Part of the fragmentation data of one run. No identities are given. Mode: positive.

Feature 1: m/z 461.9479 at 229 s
peak 133.080 I=56
peak 155.095 I=63
peak 177.109 I=71
peak 199.118 I=78
peak 221.138 I=100
peak 233.101 I=31
peak 243.147 I=67
peak 265.157 I=50
peak 276.153 I=38
peak 309.191 I=30
peak 371.228 I=28
peak 425.111 I=30
peak 456.237 I=29
peak 460.270 I=35

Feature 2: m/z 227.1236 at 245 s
peak 80.048 I=10
peak 153.191 I=10
peak 162.948 I=14
peak 166.078 I=3
peak 181.082 I=15
peak 202.879 I=13
peak 209.079 I=9
peak 227.123 I=100

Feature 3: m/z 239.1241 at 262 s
peak 123.033 I=8
peak 157.158 I=10
peak 163.072 I=17
peak 164.977 I=9
peak 166.047 I=10
peak 174.933 I=10
peak 177.087 I=10
peak 197.935 I=8
peak 219.007 I=9
peak 220.110 I=9
peak 223.206 I=9
peak 226.111 I=9
peak 237.224 I=8
peak 239.121 I=100

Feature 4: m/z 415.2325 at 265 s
peak 91.056 I=18
peak 154.057 I=17
peak 191.074 I=21
peak 216.045 I=16
peak 227.120 I=20
peak 271.118 I=18
peak 326.656 I=18
peak 339.260 I=18
peak 347.342 I=22
peak 397.216 I=26
peak 398.251 I=17
peak 412.272 I=17
peak 413.251 I=35
peak 415.227 I=100

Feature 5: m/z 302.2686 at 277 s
peak 105.067 I=24
peak 178.069 I=18
peak 183.172 I=21
peak 200.212 I=19
peak 224.206 I=21
peak 236.233 I=18
peak 237.252 I=22
peak 241.111 I=18
peak 249.215 I=18
peak 262.114 I=19
peak 264.227 I=33
peak 266.246 I=100
peak 267.245 I=47
peak 268.256 I=18

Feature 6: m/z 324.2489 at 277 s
peak 165.048 I=75
peak 169.012 I=66
peak 170.087 I=63
peak 239.208 I=69
peak 249.077 I=63
peak 263.162 I=62
peak 264.145 I=62
peak 265.045 I=100
peak 265.259 I=78
peak 278.116 I=63
peak 285.284 I=91
peak 316.146 I=77
peak 322.208 I=68
peak 324.248 I=65

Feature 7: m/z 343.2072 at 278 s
peak 107.082 I=15
peak 144.962 I=14
peak 201.066 I=11
peak 211.191 I=11
peak 226.214 I=100
peak 226.243 I=14
peak 265.706 I=12
peak 271.016 I=13
peak 281.176 I=17
peak 287.240 I=17
peak 303.314 I=13
peak 325.187 I=12
peak 341.269 I=14
peak 343.209 I=83

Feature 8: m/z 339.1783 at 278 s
peak 109.022 I=28
peak 149.091 I=22
peak 151.088 I=23
peak 156.136 I=20
peak 176.114 I=19
peak 181.071 I=31
peak 256.133 I=21
peak 275.120 I=21
peak 276.204 I=19
peak 281.171 I=22
peak 308.815 I=23
peak 318.152 I=22
peak 337.197 I=24
peak 339.178 I=100

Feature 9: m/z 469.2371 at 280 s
peak 93.067 I=77
peak 102.066 I=79
peak 189.044 I=82
peak 221.130 I=81
peak 279.156 I=77
peak 311.187 I=77
peak 333.181 I=67
peak 337.236 I=72
peak 358.121 I=67
peak 425.012 I=89
peak 429.001 I=65
peak 437.247 I=67
peak 466.251 I=82
peak 467.240 I=100

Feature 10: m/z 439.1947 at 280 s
peak 102.942 I=17
peak 135.041 I=19
peak 174.026 I=17
peak 265.145 I=17
peak 280.184 I=16
peak 291.054 I=18
peak 314.852 I=22
peak 318.276 I=16
peak 347.142 I=20
peak 349.188 I=16
peak 352.117 I=17
peak 375.731 I=17
peak 437.247 I=27
peak 439.197 I=100

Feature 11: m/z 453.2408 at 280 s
peak 109.093 I=54
peak 209.123 I=63
peak 220.125 I=57
peak 231.121 I=51
peak 253.161 I=53
peak 261.010 I=70
peak 279.196 I=52
peak 287.159 I=56
peak 359.165 I=67
peak 434.252 I=51
peak 435.285 I=53
peak 437.256 I=54
peak 451.268 I=52
peak 453.244 I=100

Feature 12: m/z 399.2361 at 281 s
peak 111.074 I=62
peak 193.076 I=45
peak 212.130 I=38
peak 227.128 I=85
peak 240.240 I=48
peak 245.073 I=39
peak 278.136 I=47
peak 303.141 I=43
peak 323.220 I=36
peak 345.154 I=39
peak 353.193 I=53
peak 361.193 I=41
peak 397.237 I=100
peak 399.239 I=64

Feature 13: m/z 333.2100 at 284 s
peak 107.086 I=32
peak 118.992 I=47
peak 151.041 I=46
peak 179.076 I=58
peak 179.114 I=49
peak 185.119 I=47
peak 258.137 I=40
peak 288.178 I=35
peak 295.094 I=34
peak 295.190 I=47
peak 304.129 I=32
peak 314.249 I=38
peak 331.178 I=38
peak 333.213 I=100

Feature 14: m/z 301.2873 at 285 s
peak 207.170 I=48
peak 224.835 I=35
peak 229.071 I=40
peak 241.219 I=34
peak 241.259 I=42
peak 254.093 I=46
peak 255.099 I=40
peak 272.053 I=42
peak 279.009 I=36
peak 284.031 I=50
peak 285.280 I=37
peak 287.048 I=46
peak 299.118 I=37
peak 299.179 I=100

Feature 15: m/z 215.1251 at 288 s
peak 96.881 I=84
peak 105.047 I=100
peak 116.105 I=45
peak 144.077 I=34
peak 145.080 I=69
peak 167.095 I=70
peak 169.089 I=67
peak 173.798 I=27

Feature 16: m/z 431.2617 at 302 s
peak 151.923 I=15
peak 171.136 I=29
peak 178.994 I=17
peak 247.127 I=15
peak 290.155 I=17
peak 330.968 I=15
peak 345.165 I=20
peak 347.223 I=16
peak 387.150 I=18
peak 401.179 I=19
peak 414.246 I=15
peak 429.154 I=15
peak 429.227 I=23
peak 431.260 I=100

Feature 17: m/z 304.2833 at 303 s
peak 115.031 I=13
peak 127.144 I=14
peak 133.089 I=14
peak 179.836 I=13
peak 230.238 I=13
peak 247.041 I=11
peak 247.209 I=14
peak 259.088 I=17
peak 263.117 I=12
peak 268.260 I=12
peak 286.268 I=13
peak 287.203 I=11
peak 287.284 I=13
peak 304.281 I=100

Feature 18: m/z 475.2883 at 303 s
peak 180.090 I=9
peak 233.061 I=10
peak 265.119 I=9
peak 289.182 I=10
peak 295.200 I=12
peak 304.153 I=9
peak 355.174 I=10
peak 355.219 I=11
peak 382.177 I=11
peak 394.190 I=12
peak 433.257 I=9
peak 443.318 I=9
peak 457.343 I=9
peak 475.282 I=100

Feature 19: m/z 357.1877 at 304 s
peak 140.042 I=14
peak 171.077 I=12
peak 171.138 I=20
peak 177.106 I=12
peak 216.124 I=12
peak 219.172 I=20
peak 238.089 I=14
peak 240.132 I=11
peak 243.121 I=31
peak 295.200 I=11
peak 302.864 I=13
peak 337.305 I=15
peak 354.680 I=11
peak 357.187 I=100

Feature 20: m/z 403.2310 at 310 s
peak 171.133 I=28
peak 199.124 I=11
peak 221.149 I=14
peak 270.129 I=11
peak 270.244 I=19
peak 287.182 I=11
peak 367.182 I=12
peak 397.159 I=11
peak 397.254 I=13
peak 397.889 I=13
peak 401.210 I=27
peak 401.434 I=11
peak 401.717 I=26
peak 403.228 I=100

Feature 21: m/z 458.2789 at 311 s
peak 131.154 I=34
peak 171.136 I=100
peak 172.140 I=69
peak 174.042 I=38
peak 195.078 I=35
peak 210.102 I=43
peak 254.147 I=38
peak 263.062 I=35
peak 304.768 I=41
peak 337.203 I=38
peak 343.226 I=41
peak 354.237 I=36
peak 363.170 I=42
peak 424.241 I=48

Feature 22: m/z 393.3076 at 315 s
peak 113.928 I=5
peak 133.080 I=5
peak 247.109 I=5
peak 256.991 I=6
peak 268.268 I=6
peak 269.269 I=5
peak 284.189 I=13
peak 290.245 I=6
peak 348.984 I=7
peak 357.244 I=5
peak 366.310 I=6
peak 382.228 I=5
peak 391.261 I=5
peak 393.308 I=100

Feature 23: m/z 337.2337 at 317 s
peak 123.016 I=8
peak 143.002 I=11
peak 180.063 I=9
peak 203.103 I=10
peak 204.777 I=9
peak 209.114 I=9
peak 243.102 I=10
peak 265.142 I=10
peak 275.164 I=10
peak 277.217 I=8
peak 279.099 I=11
peak 283.294 I=8
peak 291.271 I=8
peak 337.233 I=100

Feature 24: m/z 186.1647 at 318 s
peak 115.048 I=33
peak 128.100 I=22
peak 131.081 I=28
peak 145.099 I=27
peak 145.927 I=15
peak 149.127 I=20
peak 154.121 I=19
peak 155.032 I=19
peak 163.941 I=19
peak 164.050 I=12
peak 182.034 I=25
peak 182.144 I=25
peak 186.165 I=100

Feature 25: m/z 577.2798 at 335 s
peak 100.053 I=18
peak 199.163 I=18
peak 215.125 I=16
peak 254.141 I=20
peak 275.164 I=17
peak 311.125 I=100
peak 312.130 I=43
peak 316.178 I=20
peak 352.162 I=21
peak 407.297 I=16
peak 420.316 I=18
peak 574.530 I=19
peak 574.845 I=16
peak 575.311 I=25

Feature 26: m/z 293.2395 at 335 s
peak 102.086 I=50
peak 108.089 I=48
peak 123.044 I=43
peak 142.118 I=36
peak 145.097 I=34
peak 158.112 I=36
peak 160.131 I=100
peak 186.136 I=29
peak 208.134 I=35
peak 221.148 I=49
peak 238.166 I=32
peak 253.304 I=37
peak 273.229 I=47
peak 274.230 I=30

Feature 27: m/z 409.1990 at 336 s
peak 121.094 I=26
peak 137.056 I=22
peak 164.982 I=24
peak 171.898 I=33
peak 205.121 I=28
peak 215.765 I=33
peak 226.120 I=25
peak 255.166 I=29
peak 301.826 I=21
peak 308.154 I=24
peak 321.137 I=22
peak 359.686 I=29
peak 407.176 I=22
peak 409.200 I=100

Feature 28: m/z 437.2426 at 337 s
peak 98.090 I=25
peak 140.111 I=22
peak 142.940 I=25
peak 182.155 I=22
peak 192.875 I=25
peak 224.126 I=23
peak 265.158 I=23
peak 280.224 I=23
peak 357.139 I=43
peak 391.197 I=26
peak 397.160 I=51
peak 401.741 I=23
peak 435.267 I=29
peak 437.242 I=100

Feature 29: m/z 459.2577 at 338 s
peak 121.037 I=37
peak 141.043 I=38
peak 181.988 I=37
peak 199.177 I=47
peak 200.178 I=46
peak 201.148 I=40
peak 217.094 I=40
peak 259.287 I=42
peak 261.129 I=38
peak 310.309 I=39
peak 323.127 I=36
peak 329.229 I=37
peak 407.164 I=40
peak 459.254 I=100

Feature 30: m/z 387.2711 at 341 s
peak 227.118 I=10
peak 240.275 I=10
peak 255.094 I=12
peak 281.158 I=12
peak 289.146 I=9
peak 326.236 I=11
peak 326.305 I=13
peak 359.675 I=10
peak 360.185 I=11
peak 372.430 I=9
peak 378.205 I=14
peak 385.191 I=12
peak 385.228 I=15
peak 387.271 I=100

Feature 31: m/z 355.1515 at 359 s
peak 86.004 I=8
peak 149.130 I=8
peak 215.163 I=11
peak 227.055 I=8
peak 229.198 I=9
peak 269.247 I=15
peak 296.289 I=13
peak 297.300 I=14
peak 313.182 I=37
peak 313.298 I=8
peak 314.178 I=9
peak 331.196 I=14
peak 338.337 I=20
peak 355.150 I=100

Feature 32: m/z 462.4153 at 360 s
peak 133.108 I=10
peak 145.116 I=10
peak 204.945 I=12
peak 228.214 I=12
peak 312.328 I=17
peak 373.186 I=11
peak 395.235 I=10
peak 401.375 I=12
peak 414.174 I=12
peak 430.231 I=10
peak 445.299 I=12
peak 459.917 I=12
peak 460.366 I=11
peak 462.413 I=100

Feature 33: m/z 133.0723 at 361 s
peak 91.037 I=19
peak 106.061 I=19
peak 117.043 I=17
peak 131.054 I=11
peak 131.086 I=18
peak 133.075 I=100

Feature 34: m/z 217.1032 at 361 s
peak 109.095 I=23
peak 189.110 I=20
peak 197.879 I=17
peak 211.099 I=29
peak 215.049 I=23
peak 217.104 I=100

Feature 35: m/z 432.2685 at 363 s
peak 155.094 I=17
peak 243.149 I=16
peak 287.085 I=13
peak 297.098 I=14
peak 298.839 I=15
peak 327.160 I=14
peak 349.135 I=15
peak 369.145 I=19
peak 410.166 I=14
peak 412.272 I=14
peak 421.802 I=17
peak 426.240 I=16
peak 429.276 I=19
peak 432.269 I=100

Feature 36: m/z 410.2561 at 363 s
peak 129.100 I=12
peak 132.099 I=14
peak 188.107 I=14
peak 208.128 I=12
peak 223.075 I=12
peak 287.169 I=12
peak 291.210 I=15
peak 329.179 I=12
peak 369.134 I=13
peak 372.164 I=12
peak 399.758 I=24
peak 405.167 I=13
peak 407.279 I=14
peak 410.255 I=100

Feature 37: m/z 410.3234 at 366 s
peak 133.073 I=54
peak 139.076 I=60
peak 178.130 I=79
peak 186.176 I=64
peak 211.067 I=56
peak 291.281 I=53
peak 295.267 I=59
peak 310.317 I=60
peak 351.124 I=54
peak 371.159 I=100
peak 384.765 I=54
peak 408.272 I=53
peak 408.756 I=53
peak 410.319 I=83

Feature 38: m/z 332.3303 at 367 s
peak 77.877 I=28
peak 91.054 I=19
peak 96.936 I=21
peak 115.055 I=19
peak 119.083 I=23
peak 136.109 I=18
peak 185.813 I=18
peak 214.047 I=18
peak 227.199 I=25
peak 277.085 I=18
peak 289.147 I=19
peak 312.312 I=20
peak 314.201 I=28
peak 332.331 I=100

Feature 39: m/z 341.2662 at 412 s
peak 129.066 I=12
peak 161.127 I=13
peak 203.052 I=10
peak 212.204 I=12
peak 227.220 I=15
peak 247.829 I=11
peak 257.253 I=11
peak 283.257 I=12
peak 296.155 I=12
peak 307.215 I=12
peak 318.738 I=12
peak 339.187 I=11
peak 339.333 I=14
peak 341.265 I=100

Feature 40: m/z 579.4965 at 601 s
peak 184.789 I=4
peak 228.930 I=3
peak 300.227 I=5
peak 315.004 I=3
peak 384.340 I=4
peak 409.452 I=3
peak 414.907 I=4
peak 429.331 I=4
peak 433.352 I=3
peak 448.352 I=5
peak 526.691 I=5
peak 534.024 I=4
peak 540.352 I=3
peak 579.494 I=100

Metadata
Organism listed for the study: Homo sapiens
Acquired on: maXis
Study: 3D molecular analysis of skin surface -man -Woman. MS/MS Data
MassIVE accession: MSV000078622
